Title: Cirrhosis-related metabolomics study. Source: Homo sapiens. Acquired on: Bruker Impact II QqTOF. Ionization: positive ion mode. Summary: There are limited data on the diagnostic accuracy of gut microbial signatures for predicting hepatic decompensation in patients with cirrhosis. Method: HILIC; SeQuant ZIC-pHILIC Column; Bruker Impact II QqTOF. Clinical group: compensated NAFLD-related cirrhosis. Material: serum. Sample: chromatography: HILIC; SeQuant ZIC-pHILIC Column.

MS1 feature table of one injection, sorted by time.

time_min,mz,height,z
2.53,750.927,1.7e3,-
2.53,694.486,1.7e3,-
2.53,713.301,1.7e3,-
2.53,721.906,1.6e3,-
2.53,747.926,1.6e3,-
2.53,718.907,1.6e3,-
2.53,725.110,1.6e3,-
2.53,715.748,1.4e3,-
2.53,730.119,1.4e3,-
2.58,370.244,2.6e3,-
2.58,739.321,2.0e3,-
2.58,532.332,2.0e3,-
2.58,489.312,1.7e3,-
2.58,757.129,1.7e3,-
2.58,721.709,1.6e3,-
2.58,835.834,1.6e3,-
2.58,741.925,1.4e3,-
2.63,157.085,2.5e3,-
2.63,415.233,2.5e3,-
2.63,429.248,2.3e3,-
2.63,482.293,2.0e3,-
2.63,103.075,1.9e3,-
2.63,401.262,1.8e3,-
2.63,730.912,1.6e3,-
2.63,771.144,1.1e3,-
2.63,709.502,1.1e3,-
2.68,319.212,2.3e3,-
2.68,852.560,2.3e3,-
2.68,139.075,2.2e3,-
2.68,198.148,2.2e3,-
2.68,143.070,2.2e3,-
2.68,906.601,1.7e3,-
2.68,686.885,1.6e3,-
2.68,137.096,1.6e3,-
2.68,722.106,1.6e3,-
2.68,669.470,1.4e3,-
2.68,678.077,1.4e3,-
2.68,721.310,1.1e3,-
2.73,904.591,2.4e3,1
2.73,430.263,2.4e3,-
2.73,654.424,2.1e3,-
2.73,199.095,1.6e3,-
2.73,878.575,1.4e3,-
2.73,836.083,1.2e3,-
2.78,125.059,2.2e3,-
2.78,751.126,2.0e3,-
2.78,342.213,1.8e3,-
2.78,744.925,1.7e3,-
2.78,719.105,1.6e3,-
2.78,881.593,1.6e3,-
2.78,765.342,1.3e3,-
2.78,832.336,1.1e3,-
2.83,854.577,2.3e3,-
2.83,135.101,2.1e3,-
2.83,97.065,1.5e3,-
2.83,768.138,9.9e2,-
2.88,281.160,1.6e3,-
2.88,681.079,1.2e3,-
2.88,812.371,1.1e3,-
2.88,785.758,1.1e3,-
2.88,237.132,1.0e3,-
2.93,490.287,2.4e3,-
2.93,253.144,1.9e3,-
2.93,608.133,1.7e3,-
2.93,185.117,1.6e3,-
2.93,774.746,1.5e3,-
2.93,167.106,1.3e3,-
2.93,707.697,1.1e3,-
2.93,807.059,1.0e3,-
2.98,177.111,2.3e3,-
2.98,230.139,2.1e3,-
2.98,698.891,1.2e3,-
2.98,804.162,9.2e2,-
2.98,811.971,7.8e2,-
3.02,358.208,1.7e3,-
3.02,798.155,1.3e3,-
3.02,709.495,1.2e3,-
3.02,784.541,8.2e2,-
3.02,912.385,8.1e2,-
3.07,704.296,1.7e3,-
3.07,687.084,1.2e3,-
3.07,610.133,1.1e3,-
3.07,86.097,1.0e3,-
3.07,937.650,7.4e2,-
3.12,271.243,2.3e3,-
3.12,410.326,1.3e3,-
3.12,785.957,1.3e3,-
3.12,909.626,1.1e3,-
3.12,838.588,1.0e3,-
3.12,923.636,9.9e2,-
3.12,901.631,9.2e2,-
3.12,919.641,8.5e2,-
3.17,892.595,1.0e3,-
3.17,465.284,1.0e3,-
3.17,930.896,9.5e2,-
3.17,731.315,8.1e2,-
3.22,747.930,1.4e3,-
3.22,192.105,1.3e3,-
3.22,464.284,1.2e3,-
3.22,742.918,1.1e3,-
